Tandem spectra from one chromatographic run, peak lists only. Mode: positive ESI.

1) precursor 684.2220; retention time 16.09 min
73.051 140
147.071 300
149.051 146
207.039 279
221.092 355
267.009 250
268.993 81
281.060 229
324.996 160
341.028 999
342.029 256
343.026 125
355.081 130
400.996 137

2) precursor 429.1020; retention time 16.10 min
73.051 496
96.090 77
147.071 999
148.071 95
149.050 700
149.140 127
150.051 242
207.041 290
209.018 116
291.969 103
292.984 119
324.999 501
341.029 330
343.024 99

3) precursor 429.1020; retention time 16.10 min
73.051 408
95.089 119
134.017 95
147.071 999
148.073 107
149.051 235
150.052 98
151.052 103
207.041 212
311.299 131
324.998 541
325.997 202
328.005 126
341.041 233

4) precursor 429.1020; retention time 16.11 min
73.050 490
147.071 999
148.071 224
149.051 382
207.039 132
215.078 39
225.050 42
292.984 45
319.296 60
324.995 263
325.997 64
341.031 179
343.023 66
376.080 97

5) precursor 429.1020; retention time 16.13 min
73.051 577
75.045 132
109.106 158
141.982 97
147.072 999
148.072 231
149.049 696
191.009 89
207.039 171
233.087 98
324.996 695
325.997 307
341.030 161
343.036 126

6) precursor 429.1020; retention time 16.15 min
73.051 719
131.039 64
147.071 999
149.052 415
149.072 71
150.053 123
161.136 77
191.007 73
207.037 204
324.998 467
326.028 88
341.021 133
342.031 122
360.058 80

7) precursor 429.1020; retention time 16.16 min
73.050 892
131.039 85
147.070 999
148.072 96
149.049 554
149.070 119
191.003 93
207.037 89
226.047 84
311.294 95
324.996 610
325.995 254
326.998 194
341.029 406

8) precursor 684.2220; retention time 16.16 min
73.051 165
147.071 302
149.051 174
207.039 317
221.092 399
267.008 289
268.991 84
281.060 256
324.997 139
341.028 999
342.029 282
343.026 129
355.081 152
400.996 132

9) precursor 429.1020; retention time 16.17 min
73.051 825
132.038 196
135.121 79
147.071 999
148.073 192
149.050 626
191.007 128
207.043 320
225.058 101
324.998 520
325.996 105
326.983 120
341.021 214
342.026 125

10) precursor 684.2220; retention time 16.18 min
73.051 163
147.071 317
149.051 152
207.040 355
221.092 401
267.008 321
268.993 88
281.061 265
324.997 153
341.028 999
342.029 277
343.025 142
355.081 127
400.996 107

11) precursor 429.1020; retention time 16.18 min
73.051 740
109.108 93
147.070 999
149.048 326
155.086 94
207.040 117
208.036 96
324.998 444
325.995 72
327.002 114
341.030 261
343.030 104
359.043 55
380.086 63

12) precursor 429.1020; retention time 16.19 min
73.050 822
74.052 122
75.043 196
131.042 91
147.071 999
148.073 136
149.049 670
207.032 552
207.056 101
324.999 907
325.997 148
326.998 101
341.034 156
376.065 175
